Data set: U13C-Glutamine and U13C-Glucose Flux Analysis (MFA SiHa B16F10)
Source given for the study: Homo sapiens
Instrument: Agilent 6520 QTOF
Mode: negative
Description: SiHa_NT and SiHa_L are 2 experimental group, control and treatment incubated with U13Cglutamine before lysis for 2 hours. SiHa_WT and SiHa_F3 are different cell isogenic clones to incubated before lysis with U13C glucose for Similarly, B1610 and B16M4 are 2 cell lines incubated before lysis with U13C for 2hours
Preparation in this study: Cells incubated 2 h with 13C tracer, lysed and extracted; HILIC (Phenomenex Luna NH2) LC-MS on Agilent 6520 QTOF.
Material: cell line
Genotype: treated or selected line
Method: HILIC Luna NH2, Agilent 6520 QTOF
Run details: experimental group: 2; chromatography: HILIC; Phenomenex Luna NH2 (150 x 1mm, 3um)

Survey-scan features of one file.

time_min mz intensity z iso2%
8.19 966.001 1.1e4 - -
8.19 838.555 7.1e3 - -
8.31 839.558 4.0e3 - -
8.34 774.534 5.4e3 1 -
8.36 265.146 4.9e3 1 -
8.64 1040.040 1.1e4 1 7
8.64 966.001 1.1e4 - -
8.72 442.133 4.4e3 - -
8.81 700.527 4.1e3 - -
8.82 571.495 4.3e3 1 -
8.89 750.542 8.0e3 - -
8.91 776.558 4.1e3 - -
8.96 751.546 4.2e3 - -
8.97 443.129 5.9e3 - -
8.99 441.130 1.2e4 - -
8.99 814.558 4.5e3 - -
9.06 74.024 9.9e3 - -
9.09 118.049 6.9e4 - -
9.09 325.028 5.5e3 - -
9.12 247.039 2.0e4 - -
9.17 249.035 8.5e3 - -
9.19 788.543 5.7e4 1 18
9.24 367.242 6.0e3 - -
9.26 345.088 5.3e3 1 48
9.32 221.051 1.2e4 - -
9.34 274.049 4.5e3 - -
9.41 131.081 2.8e4 1 -
9.42 175.086 4.5e3 1 -
9.44 557.197 4.5e3 - -
9.46 780.565 5.3e3 - -
9.47 215.032 3.9e3 - -
9.49 145.060 4.6e3 - -
9.51 223.048 4.8e3 - -
9.52 174.086 4.1e4 - -
9.57 261.054 6.1e3 - -
9.59 331.102 3.4e3 - -
9.61 330.917 6.2e3 1 48
9.61 208.933 4.6e3 - -
9.62 956.974 6.2e3 - -
9.64 258.919 1.0e4 - -
9.66 312.907 4.6e3 1 -
9.71 955.972 3.0e4 - -
9.71 957.969 1.0e4 1 -
9.74 216.067 9.9e3 - -
9.74 312.091 3.4e3 1 -
9.76 219.077 1.1e4 - -
9.76 273.984 5.6e3 1 -
9.76 270.975 4.6e3 1 -
9.77 181.050 1.0e4 1 -
9.77 227.031 6.9e3 - -
9.79 205.062 1.6e4 1 -
9.79 202.052 1.2e4 1 -
9.79 224.021 1.0e4 1 13
9.79 300.038 3.5e3 - -
9.81 301.999 5.5e3 - -
9.81 204.066 5.0e3 - -
9.81 305.009 3.4e3 - -
9.84 190.051 4.6e4 1 -
9.84 193.061 3.2e4 - -
9.84 187.041 1.9e4 1 -
9.84 189.051 1.7e4 - -
9.84 192.063 1.1e4 - -
9.84 186.045 4.3e3 - -
9.87 291.994 3.5e3 - -
9.89 524.297 4.5e3 1 15
9.94 207.073 6.0e3 - -
10.07 322.077 2.0e4 - -
10.07 438.165 1.0e4 1 -
10.07 452.176 3.7e3 - -
10.12 321.080 4.7e3 - -
10.12 445.199 3.7e3 - -
10.14 254.079 1.7e4 1 38
10.14 146.081 1.3e4 1 -
10.14 400.054 4.7e3 1 13
10.14 323.079 3.8e3 - -
10.16 218.103 2.7e5 1 -
10.16 88.041 3.7e3 - -
10.17 437.211 1.1e4 - -
10.22 220.107 4.5e3 - -
10.31 128.035 2.0e4 - -
10.37 154.062 5.6e4 1 1
10.39 152.995 7.7e3 - -
10.46 176.044 6.0e3 - -
10.49 214.048 1.9e4 - -
10.57 185.021 6.6e3 - -
10.61 148.052 5.8e3 - -
10.66 146.046 1.6e4 1 -
10.77 232.924 4.1e3 - -
10.99 273.127 1.2e4 - -
11.04 273.629 3.7e3 - -
11.12 188.939 5.6e3 - -
11.19 254.960 3.6e3 - -
11.32 135.030 9.5e3 1 -
11.34 216.098 3.6e3 - -
11.41 280.969 3.6e3 - -
11.42 358.943 3.9e3 - -
11.59 362.972 3.8e3 - -
11.67 440.942 3.6e3 - -
11.77 387.025 2.6e4 1 -
11.79 59.015 4.4e4 1 -
11.79 492.989 1.3e4 1 -
11.79 551.030 6.9e3 - -
11.81 305.022 3.0e4 - -
11.81 223.020 1.7e4 - -
11.82 141.017 2.1e5 - -
11.82 427.017 1.2e4 1 -
11.82 263.012 7.6e3 - -
11.82 181.009 6.3e3 - -
11.82 504.994 3.4e3 - -
11.84 469.027 1.2e4 - -
11.84 532.981 6.9e3 - -
11.84 509.019 6.0e3 1 9
11.84 405.156 5.0e3 1 16
11.84 516.950 3.7e3 - -
11.84 633.032 3.4e3 - -
11.86 656.993 3.9e3 1 -
11.86 271.099 3.5e3 - -
11.87 328.984 2.0e4 1 -
11.87 142.020 1.1e4 - -
11.89 345.015 2.2e4 1 -
11.91 574.992 8.6e3 - -
11.94 340.989 4.2e3 1 -
11.99 614.983 3.8e3 1 -
11.99 245.042 3.8e3 - -
12.01 410.986 2.2e4 - -
12.11 450.978 7.7e3 - -
12.17 195.050 4.4e3 - -
12.21 151.026 1.4e4 1 -
12.22 201.070 3.4e3 - -
12.34 246.981 2.0e4 - -
12.36 434.947 5.5e3 - -
12.41 980.016 1.9e5 - -
12.41 119.036 3.5e4 - -
12.41 805.985 2.1e4 1 -
12.41 1040.037 1.0e4 - -
12.41 966.001 8.3e3 - -
12.41 982.992 4.0e3 - -
12.41 705.990 3.5e3 - -
12.42 368.976 9.5e3 - -
12.47 286.973 8.7e3 - -
12.47 248.974 4.2e3 - -
12.54 352.944 6.7e3 1 -
12.56 204.970 6.6e3 - -
12.56 310.933 3.7e3 - -
12.64 176.983 1.9e4 - -
12.67 270.940 6.2e3 - -
12.72 173.104 5.0e3 - -
12.99 198.965 5.2e3 - -
13.22 167.021 6.5e3 - -
13.22 400.867 5.8e3 - -
13.26 294.903 1.1e4 - -
13.34 334.895 7.1e3 1 -
13.34 194.939 4.4e3 - -
13.34 156.953 4.1e3 - -
13.37 228.931 8.2e3 - -
13.41 188.939 2.0e4 - -
13.54 135.040 5.4e3 - -
13.57 154.012 6.0e3 - -
13.62 134.037 4.7e3 - -
13.64 132.031 1.1e4 - -
13.66 208.020 4.5e3 - -
13.66 210.026 3.4e3 - -
13.67 168.028 1.8e4 - -
13.67 151.062 7.0e3 - -
13.69 148.052 2.9e4 - -
13.69 147.049 1.3e4 - -
13.69 169.031 5.0e3 - -
13.69 172.041 4.6e3 - -
13.71 128.035 6.1e3 - -
13.72 146.046 4.4e4 - -
13.72 149.056 1.6e4 - -
13.72 171.038 6.8e3 - -
13.74 170.034 1.2e4 - -
13.74 150.059 1.1e4 - -
13.74 273.992 6.1e3 1 -
13.74 275.999 3.7e3 - -
13.76 130.042 3.6e3 - -
13.92 145.098 1.3e4 - -
14.02 540.053 3.6e3 1 -
14.06 545.069 6.1e3 - -
14.22 122.968 9.9e3 - -
14.72 278.047 8.7e3 - -
14.76 168.043 3.1e4 - -
14.76 244.056 1.1e4 1 -
14.76 78.960 7.2e3 - -
14.76 167.036 4.0e3 - -
14.77 242.080 2.7e4 1 -
14.77 182.059 1.8e4 1 -
14.77 96.970 1.4e4 - -
14.77 483.094 4.1e3 1 -
14.77 95.963 3.8e3 - -
14.79 122.981 9.5e3 - -
15.29 331.069 4.8e3 - -
15.31 306.076 1.3e5 1 -
15.31 328.058 1.7e4 1 -
15.32 311.092 1.1e4 - -
15.34 308.083 5.9e4 - -
15.34 309.086 3.0e4 - -
15.34 310.089 2.1e4 - -
15.34 272.089 5.6e3 - -
15.36 330.064 9.3e3 - -
15.37 350.041 5.1e3 1 -
15.44 353.049 1.3e5 1 8
15.46 375.031 6.0e3 1 12
15.47 248.973 5.5e3 - -
15.51 295.043 4.5e3 - -
15.52 526.165 2.4e4 1 -
15.66 265.147 3.8e3 1 -
15.69 307.111 7.7e4 - -
15.69 308.104 1.9e4 - -
15.71 333.091 6.3e3 - -
15.71 329.097 3.6e3 - -
15.71 174.955 3.5e3 - -
15.72 229.135 1.3e4 1 -
15.72 328.113 8.2e3 - -
15.72 373.083 7.1e3 1 -
15.76 289.101 3.0e4 1 -
15.82 188.057 3.9e3 - -
15.89 179.057 5.9e3 - -
15.91 174.041 3.7e4 - -
15.91 176.048 2.3e4 - -
15.91 130.051 6.1e3 - -
15.92 177.050 1.4e4 - -
15.92 178.054 8.6e3 - -
15.92 132.057 3.8e3 - -
15.97 161.046 6.2e3 - -
15.97 163.052 4.1e3 - -
16.02 668.102 3.6e3 - -
16.07 137.028 5.3e3 - -
16.09 136.025 1.7e4 - -
16.09 135.022 1.4e4 - -
16.09 117.017 7.6e3 - -
16.11 133.015 3.2e4 - -
16.11 633.072 4.6e3 - -
16.12 134.019 8.5e3 - -
16.12 115.005 7.9e3 - -
16.12 118.015 4.5e3 - -
16.16 612.094 1.5e4 1 55
16.16 610.087 4.0e3 - -
16.17 611.091 1.9e4 - -
16.17 619.117 5.9e3 - -
16.17 634.076 4.7e3 1 51
16.19 606.074 2.5e4 1 20
16.19 617.111 7.2e3 1 -
16.19 628.056 6.7e3 1 18
16.19 616.105 3.7e3 - -
16.24 620.116 3.5e3 - -
16.26 575.081 6.1e3 - -
16.26 593.049 4.5e3 1 -
16.27 571.068 1.9e4 1 -
16.27 574.079 3.9e3 - -
16.29 425.080 1.1e4 1 -
16.29 598.066 4.4e3 - -
16.29 570.067 3.9e3 - -
16.31 576.084 1.9e4 1 46
16.31 236.988 3.8e3 - -
16.32 427.085 6.1e3 - -
16.34 333.091 7.6e3 1 -
16.34 255.114 7.3e3 1 -
16.34 573.073 5.1e3 - -
16.36 216.981 8.0e3 1 9
16.36 1040.036 7.2e3 1 -
16.36 263.004 5.7e3 - -
16.42 252.914 1.5e4 - -
16.44 118.942 8.9e3 - -
16.44 174.944 6.0e3 - -
16.44 274.893 5.2e3 - -
16.44 216.911 3.6e3 - -
16.46 265.147 4.3e3 - -
16.46 96.964 4.1e3 - -
16.46 334.864 4.0e3 - -
16.47 348.903 3.4e3 - -
16.51 288.950 6.3e3 1 20
16.52 265.042 1.5e4 - -
16.64 346.055 8.1e3 - -
16.64 328.048 4.5e3 - -
16.66 165.019 3.4e3 1 -
16.71 121.029 3.4e3 - -
16.72 351.072 4.9e3 - -
16.81 194.935 6.0e3 - -
16.89 980.016 3.8e5 1 4
16.89 119.035 5.0e4 1 -
16.89 805.983 4.4e4 1 -
16.89 1040.037 2.9e4 1 -
16.89 955.972 1.3e4 1 -
16.89 965.998 1.1e4 1 -
16.89 705.989 6.3e3 - -
16.89 983.000 6.2e3 1 -
16.89 996.009 5.6e3 1 -
16.89 880.021 3.7e3 - -
16.89 999.917 3.5e3 - -
16.89 1001.921 3.5e3 - -
16.94 613.150 5.9e3 - -
16.94 156.948 4.1e3 - -
16.96 615.154 4.1e3 - -
16.96 612.146 3.5e3 - -
16.99 614.153 4.2e3 - -
16.99 234.919 3.4e3 - -
17.02 611.144 6.6e3 - -
17.06 286.911 4.0e3 1 39
17.07 119.036 3.2e4 1 -
17.07 805.985 2.0e4 1 -
17.07 1040.038 9.4e3 1 -
17.07 308.082 5.8e3 - -
17.09 307.079 3.9e3 - -
17.14 771.316 6.6e3 1 -
17.16 1040.037 6.5e3 - -
17.16 294.883 4.5e3 - -
17.16 78.960 3.8e3 - -
17.16 330.897 3.5e3 1 -
17.17 234.914 1.3e4 - -
17.17 312.889 7.6e3 1 -
17.17 252.923 6.6e3 - -
17.17 263.005 5.7e3 1 -
17.17 216.926 3.8e3 - -
17.19 544.189 2.9e4 1 6
17.19 274.885 3.9e3 - -
17.21 457.157 4.4e4 1 5
17.22 174.948 2.7e4 - -
17.27 176.978 3.4e3 - -
17.36 274.882 8.3e3 - -
17.37 350.859 9.9e3 - -
17.39 195.906 3.3e4 - -
17.41 177.895 6.0e3 - -
17.41 178.894 3.5e3 1 -
17.42 272.882 5.5e4 1 -
17.42 196.905 1.9e4 - -
17.44 194.906 2.1e5 - -
17.44 117.929 5.9e3 - -
17.44 134.895 4.0e3 - -
17.46 270.885 5.3e3 - -
17.47 159.892 5.8e3 - -
17.49 116.929 4.4e4 - -
17.49 114.928 3.8e3 - -
17.51 176.895 3.0e4 - -
17.52 192.910 1.3e4 - -
17.52 310.990 3.6e3 - -
17.67 116.959 8.1e3 - -
17.81 138.940 3.7e3 - -
18.09 113.016 3.9e3 - -
18.11 195.033 1.8e4 - -
18.12 194.030 2.4e4 - -
18.14 191.019 5.4e4 1 -
18.16 193.026 3.7e4 - -
18.16 196.036 1.4e4 - -
18.17 197.039 4.4e3 - -
18.17 111.009 3.9e3 - -
18.49 116.960 5.6e3 - -
18.59 980.015 2.2e5 1 4
18.59 119.036 3.8e4 - -
18.59 805.984 2.7e4 1 4
18.59 1040.037 1.7e4 1 5
18.59 965.995 7.1e3 1 -
18.64 274.879 3.4e3 - -
18.69 980.016 1.8e5 1 5
18.69 119.036 3.4e4 1 -
18.69 805.984 2.2e4 1 -
18.69 440.132 1.6e4 1 5
18.69 1040.038 1.1e4 1 -
18.69 966.000 4.6e3 1 16
18.69 705.990 3.5e3 - -
18.87 1040.037 9.5e3 - -
18.92 408.012 5.9e3 1 -
18.94 132.937 6.1e3 - -
18.94 402.995 4.7e3 - -
19.06 426.022 1.6e4 - -
19.06 431.039 1.0e4 1 6
19.09 176.895 5.2e3 - -
19.26 176.899 5.4e3 - -
19.29 980.016 3.7e5 1 4
19.29 119.036 7.3e4 1 -
19.29 805.984 4.5e4 1 3
19.29 1040.036 2.6e4 1 5
19.29 965.997 1.0e4 1 11
19.29 982.997 5.9e3 1 -
19.29 705.989 5.9e3 - -
19.29 996.008 5.2e3 1 -
19.29 957.970 4.3e3 1 -
19.29 880.019 4.2e3 1 -
19.29 999.916 3.8e3 1 100
19.32 176.895 4.2e3 1 14
19.42 320.062 2.1e4 1 18
19.42 302.051 1.3e4 1 20
19.44 210.915 7.4e3 - -
19.44 176.899 4.5e3 - -
19.64 980.018 2.2e5 1 5
19.64 119.036 3.9e4 1 -
19.64 805.985 2.8e4 1 4
19.64 1040.040 1.4e4 1 -
19.64 966.002 5.0e3 1 16
19.64 705.992 4.2e3 - -
19.71 176.895 4.3e3 - -
19.82 263.004 3.8e3 - -
20.06 270.882 5.6e3 - -
20.16 980.016 1.8e5 - -
20.16 119.036 3.2e4 - -
20.16 805.985 2.4e4 1 -
20.16 1040.038 1.2e4 1 -
20.16 965.998 4.3e3 - -
20.22 176.900 4.7e3 - -
